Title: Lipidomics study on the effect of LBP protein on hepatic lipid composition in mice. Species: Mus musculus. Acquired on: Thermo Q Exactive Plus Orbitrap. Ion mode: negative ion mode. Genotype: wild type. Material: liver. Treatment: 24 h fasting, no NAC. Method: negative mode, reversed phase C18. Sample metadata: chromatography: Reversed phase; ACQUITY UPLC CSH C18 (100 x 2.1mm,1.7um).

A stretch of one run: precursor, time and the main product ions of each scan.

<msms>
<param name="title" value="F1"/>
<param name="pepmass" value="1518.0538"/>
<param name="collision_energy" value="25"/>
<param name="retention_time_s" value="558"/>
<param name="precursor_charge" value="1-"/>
<peak_mz>78.9578 269.2487 279.2332 281.2490 283.2435 301.2089 327.2329 466.2936 478.2946 714.4929 740.5238 774.5348 776.5218</peak_mz>
<intensity>6 42 100 38 22 8 74 12 6 4 65 6 72</intensity>
</msms>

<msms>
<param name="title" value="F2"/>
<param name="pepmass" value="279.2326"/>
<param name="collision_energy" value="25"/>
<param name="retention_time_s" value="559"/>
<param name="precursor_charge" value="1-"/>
<peak_mz>279.1258 279.1613 279.1750 279.2328</peak_mz>
<intensity>1 2 1 100</intensity>
</msms>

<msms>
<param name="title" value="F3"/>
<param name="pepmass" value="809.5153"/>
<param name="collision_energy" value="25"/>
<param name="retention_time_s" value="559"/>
<peak_mz>279.2328 280.2362 281.2483 282.2520 301.2106 478.2924 479.2971 741.5276 809.5203</peak_mz>
<intensity>100 73 37 22 5 6 5 91 4</intensity>
</msms>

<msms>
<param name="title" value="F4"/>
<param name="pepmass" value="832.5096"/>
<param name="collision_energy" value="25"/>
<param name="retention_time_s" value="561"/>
<peak_mz>257.2269 281.2487 283.2646 301.2178 303.2326 480.3102 764.5243 772.5718 832.5104</peak_mz>
<intensity>14 16 48 100 33 13 94 8 13</intensity>
</msms>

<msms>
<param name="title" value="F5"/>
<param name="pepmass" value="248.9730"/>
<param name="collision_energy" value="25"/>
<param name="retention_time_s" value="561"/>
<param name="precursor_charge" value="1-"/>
<peak_mz>248.9730 249.0218 249.0351 249.1492</peak_mz>
<intensity>100 1 1 1</intensity>
</msms>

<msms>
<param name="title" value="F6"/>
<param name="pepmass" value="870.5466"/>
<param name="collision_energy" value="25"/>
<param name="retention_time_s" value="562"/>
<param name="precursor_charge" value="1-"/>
<peak_mz>112.9846 255.2321 279.2319 281.2492 301.1968 301.2383 303.2336 327.2353 347.2593 409.1900 562.2466 653.8437 738.5126 810.5732</peak_mz>
<intensity>100 30 20 7 9 23 64 6 42 7 9 6 25 30</intensity>
</msms>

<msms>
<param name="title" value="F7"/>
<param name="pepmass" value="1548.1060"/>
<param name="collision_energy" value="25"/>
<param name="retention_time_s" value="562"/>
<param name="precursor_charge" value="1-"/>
<peak_mz>255.2336 257.2278 279.2323 280.2362 281.2472 283.2651 301.2185 302.2209 303.2342 304.2344 740.5175 741.5359 764.5277 765.5246</peak_mz>
<intensity>12 14 68 16 18 47 100 26 38 15 9 13 67 67</intensity>
</msms>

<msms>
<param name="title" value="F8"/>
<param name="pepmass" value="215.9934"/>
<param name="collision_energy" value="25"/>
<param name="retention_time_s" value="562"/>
<peak_mz>144.0082 215.9930</peak_mz>
<intensity>2 100</intensity>
</msms>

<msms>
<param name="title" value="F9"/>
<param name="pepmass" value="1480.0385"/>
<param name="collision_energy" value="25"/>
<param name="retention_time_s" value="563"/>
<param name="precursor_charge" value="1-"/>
<peak_mz>87.0078 255.2328 257.2278 279.2329 281.2486 283.2638 301.2180 303.2331 306.0826 329.2501 714.5073 738.5082 740.5248 764.5239</peak_mz>
<intensity>12 40 7 100 11 16 45 27 25 18 46 12 11 66</intensity>
</msms>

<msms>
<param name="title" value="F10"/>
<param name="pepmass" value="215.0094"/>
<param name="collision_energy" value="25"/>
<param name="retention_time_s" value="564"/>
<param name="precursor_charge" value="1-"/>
<peak_mz>214.9602 215.0094 215.0730 215.1281</peak_mz>
<intensity>1 100 1 1</intensity>
</msms>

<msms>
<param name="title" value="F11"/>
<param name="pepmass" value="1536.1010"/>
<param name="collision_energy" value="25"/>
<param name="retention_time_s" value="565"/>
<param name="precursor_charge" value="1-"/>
<peak_mz>255.2327 257.2279 279.2329 281.2494 283.2658 285.2591 301.2177 303.2327 329.2484 452.2772 740.5248 764.5237</peak_mz>
<intensity>34 4 10 5 14 16 25 11 75 11 4 100</intensity>
</msms>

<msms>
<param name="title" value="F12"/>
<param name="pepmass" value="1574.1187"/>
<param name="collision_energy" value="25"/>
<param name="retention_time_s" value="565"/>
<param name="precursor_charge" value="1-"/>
<peak_mz>255.2324 279.2325 280.2357 281.2483 282.2516 305.2481 329.2490 478.2953 740.5237 741.5267 756.5568 764.5242</peak_mz>
<intensity>12 100 26 34 8 14 6 4 44 36 5 5</intensity>
</msms>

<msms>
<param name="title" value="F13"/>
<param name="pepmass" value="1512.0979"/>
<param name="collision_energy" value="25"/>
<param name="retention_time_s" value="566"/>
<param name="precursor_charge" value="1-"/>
<peak_mz>82.2804 140.0112 230.0185 255.2318 267.7042 279.2328 279.2664 281.2486 303.2313 305.2486 451.1716 740.5240 747.2661 1300.2634</peak_mz>
<intensity>5 6 9 11 6 100 7 38 6 29 5 100 5 5</intensity>
</msms>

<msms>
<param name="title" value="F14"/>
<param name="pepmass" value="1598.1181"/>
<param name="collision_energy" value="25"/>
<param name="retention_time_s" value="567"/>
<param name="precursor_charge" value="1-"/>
<peak_mz>255.2327 281.2472 283.2659 285.2586 301.2175 303.2334 327.2319 329.2485 452.2793 764.5232</peak_mz>
<intensity>45 5 8 16 17 11 5 82 12 100</intensity>
</msms>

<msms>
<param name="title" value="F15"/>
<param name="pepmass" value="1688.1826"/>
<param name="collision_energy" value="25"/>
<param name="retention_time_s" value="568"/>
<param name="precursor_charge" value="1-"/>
<peak_mz>255.2321 256.2364 283.2384 283.2642 301.2057 327.2327 328.2363 331.2641 332.2672 508.3420 794.5705 795.5752 818.5714 819.5745</peak_mz>
<intensity>38 9 11 28 12 66 17 100 32 11 78 68 80 76</intensity>
</msms>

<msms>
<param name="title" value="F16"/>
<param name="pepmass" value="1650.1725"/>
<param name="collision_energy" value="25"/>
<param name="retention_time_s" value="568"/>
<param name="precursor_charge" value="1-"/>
<peak_mz>269.2491 279.2327 280.2360 283.2395 283.2650 284.2693 301.2384 327.2330 328.2353 508.3413 756.5542 757.5604 818.5720 819.5750</peak_mz>
<intensity>33 100 27 15 29 8 11 67 18 12 77 62 79 71</intensity>
</msms>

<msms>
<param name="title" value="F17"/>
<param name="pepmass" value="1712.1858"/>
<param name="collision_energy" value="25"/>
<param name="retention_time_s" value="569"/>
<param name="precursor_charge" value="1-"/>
<peak_mz>168.0423 229.1957 283.2370 283.2697 284.2419 284.2674 327.2328 328.2362 508.3409 509.3447 818.5710 819.5743</peak_mz>
<intensity>4 5 11 43 4 9 87 25 15 5 100 91</intensity>
</msms>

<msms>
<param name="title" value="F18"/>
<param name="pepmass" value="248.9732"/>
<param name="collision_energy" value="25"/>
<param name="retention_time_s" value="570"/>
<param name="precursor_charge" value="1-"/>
<peak_mz>248.9111 248.9730 249.0348 249.1494</peak_mz>
<intensity>1 100 1 1</intensity>
</msms>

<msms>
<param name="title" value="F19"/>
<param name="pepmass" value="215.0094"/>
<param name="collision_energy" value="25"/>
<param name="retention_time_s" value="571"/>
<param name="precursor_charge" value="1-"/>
<peak_mz>214.9610 214.9703 215.0093 215.0481 215.0588 215.1275</peak_mz>
<intensity>1 1 100 1 1 1</intensity>
</msms>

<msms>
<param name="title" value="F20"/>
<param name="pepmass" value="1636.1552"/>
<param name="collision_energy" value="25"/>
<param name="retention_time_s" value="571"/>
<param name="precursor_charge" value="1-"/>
<peak_mz>126.7188 172.2837 233.5768 255.2335 279.2331 283.2362 283.2651 301.2190 327.2318 512.6260 693.5157 742.5384 802.5479 818.5687</peak_mz>
<intensity>7 7 6 20 88 8 23 21 64 7 7 91 9 100</intensity>
</msms>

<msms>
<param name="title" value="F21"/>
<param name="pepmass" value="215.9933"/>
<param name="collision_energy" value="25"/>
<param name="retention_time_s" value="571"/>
<peak_mz>144.0081 215.9928</peak_mz>
<intensity>2 100</intensity>
</msms>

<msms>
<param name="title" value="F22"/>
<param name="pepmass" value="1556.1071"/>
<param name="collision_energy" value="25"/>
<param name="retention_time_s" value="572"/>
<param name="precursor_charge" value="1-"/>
<peak_mz>259.2430 303.2329 304.2363 436.2837 437.2882 722.5139 723.5171</peak_mz>
<intensity>6 100 27 15 4 49 43</intensity>
</msms>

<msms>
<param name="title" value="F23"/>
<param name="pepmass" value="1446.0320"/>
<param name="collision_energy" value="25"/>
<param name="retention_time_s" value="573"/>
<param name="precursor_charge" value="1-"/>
<peak_mz>259.2426 303.2329 418.2723 436.2839 722.5131</peak_mz>
<intensity>7 100 4 16 69</intensity>
</msms>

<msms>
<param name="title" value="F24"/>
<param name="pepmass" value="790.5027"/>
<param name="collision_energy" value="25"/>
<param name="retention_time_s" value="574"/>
<peak_mz>140.0109 196.0375 281.2484 283.2693 285.2586 303.2328 327.2330 329.2485 478.2938 722.5159</peak_mz>
<intensity>6 5 52 7 21 14 12 100 12 6</intensity>
</msms>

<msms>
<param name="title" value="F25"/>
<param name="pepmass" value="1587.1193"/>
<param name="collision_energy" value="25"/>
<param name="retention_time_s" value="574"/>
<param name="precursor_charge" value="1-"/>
<peak_mz>259.2430 269.2485 270.2524 303.2329 304.2364 466.2910 752.5239 753.5275</peak_mz>
<intensity>6 40 11 100 30 8 49 46</intensity>
</msms>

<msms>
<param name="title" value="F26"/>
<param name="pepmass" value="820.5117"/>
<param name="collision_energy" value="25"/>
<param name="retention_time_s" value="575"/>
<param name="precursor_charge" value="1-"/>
<peak_mz>87.0074 269.2485 281.2492 283.2698 284.2728 301.2154 303.2328 327.2329 328.2367 329.2402 331.2647 357.2789 466.2949 752.5240</peak_mz>
<intensity>7 36 11 17 17 12 100 22 24 12 22 10 7 62</intensity>
</msms>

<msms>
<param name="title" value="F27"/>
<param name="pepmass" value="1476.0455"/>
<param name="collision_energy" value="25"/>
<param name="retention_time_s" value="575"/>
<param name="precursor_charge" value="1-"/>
<peak_mz>144.9084 259.2438 269.2477 279.2333 301.2129 303.2325 304.2368 436.2844 467.2971 722.5150 723.5221 742.5291 752.5211 753.5314</peak_mz>
<intensity>5 6 24 7 27 100 39 10 5 25 21 8 27 22</intensity>
</msms>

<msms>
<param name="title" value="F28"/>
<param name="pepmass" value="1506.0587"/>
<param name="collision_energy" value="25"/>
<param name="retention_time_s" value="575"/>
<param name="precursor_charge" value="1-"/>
<peak_mz>78.6742 126.2246 269.2481 270.2517 301.2084 303.2333 304.2350 329.2491 341.5494 466.2950 748.5313 749.5385 752.5187 753.5284</peak_mz>
<intensity>8 8 34 11 15 100 32 15 8 11 8 21 38 41</intensity>
</msms>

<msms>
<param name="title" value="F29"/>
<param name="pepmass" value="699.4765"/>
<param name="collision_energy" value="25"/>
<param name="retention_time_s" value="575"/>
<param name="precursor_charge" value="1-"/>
<peak_mz>81.9048 213.2484 255.2344 279.2319 282.2537</peak_mz>
<intensity>15 15 25 100 17</intensity>
</msms>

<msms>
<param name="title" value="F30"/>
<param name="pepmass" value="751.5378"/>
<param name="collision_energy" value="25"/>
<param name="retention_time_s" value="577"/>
<peak_mz>303.2327 304.2363 305.2399 306.2430 329.2484 330.2513 331.2555 332.2598 437.2860 445.2941 463.3036 464.3045 465.3080 751.5393</peak_mz>
<intensity>69 89 74 26 16 32 20 13 7 6 9 19 9 100</intensity>
</msms>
